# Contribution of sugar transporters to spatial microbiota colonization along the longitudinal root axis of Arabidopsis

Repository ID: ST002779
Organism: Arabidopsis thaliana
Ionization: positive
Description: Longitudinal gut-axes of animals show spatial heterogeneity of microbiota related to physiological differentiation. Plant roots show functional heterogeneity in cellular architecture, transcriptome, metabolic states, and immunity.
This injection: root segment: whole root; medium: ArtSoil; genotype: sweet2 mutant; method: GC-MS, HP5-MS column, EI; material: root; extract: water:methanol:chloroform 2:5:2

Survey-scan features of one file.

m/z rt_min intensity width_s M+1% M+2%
146.1 23.52 3.3e3 3 - -
344.2 23.52 3.0e3 2 - -
175.1 23.52 3.0e3 3 - -
241.1 23.52 3.0e3 2 - -
225.1 23.52 1.9e3 2 - -
196.0 23.52 1.9e3 2 - -
330.1 23.52 1.8e3 2 - -
141.0 23.52 1.8e3 4 - -
273.2 23.52 1.8e3 2 - -
309.2 23.52 1.7e3 2 - -
355.3 23.52 9.7e3 2 33 17
107.1 23.52 8.7e3 2 - -
215.1 23.52 6.6e3 2 - -
199.1 23.52 3.9e3 2 - -
211.1 23.52 3.9e3 2 - -
185.1 23.52 3.7e3 2 - -
469.4 23.52 3.2e3 2 42 17
243.1 23.52 3.2e3 3 - -
137.1 23.52 3.1e3 3 - -
228.1 23.52 2.9e3 2 - -
201.1 23.52 2.9e3 2 - -
227.1 23.52 2.8e3 2 - -
214.1 23.52 2.6e3 2 - -
108.0 23.52 2.3e3 3 - -
94.0 23.52 2.2e3 2 - -
216.1 23.52 2.1e3 2 - -
295.1 23.52 2.1e3 3 - -
110.1 23.52 2.1e3 3 - -
183.0 23.52 2.0e3 3 - -
240.2 23.52 1.9e3 2 - -
212.1 23.52 1.8e3 2 - -
134.0 23.53 3.8e3 3 - -
380.3 23.53 2.4e3 2 - -
106.0 23.53 2.0e3 3 - -
156.0 23.53 2.6e3 18 - -
306.1 23.67 2.4e3 2 - -
204.0 23.67 6.2e3 3 - -
271.1 23.67 5.1e3 2 26 20
243.1 23.67 4.5e3 2 - -
305.1 23.67 3.0e3 3 - -
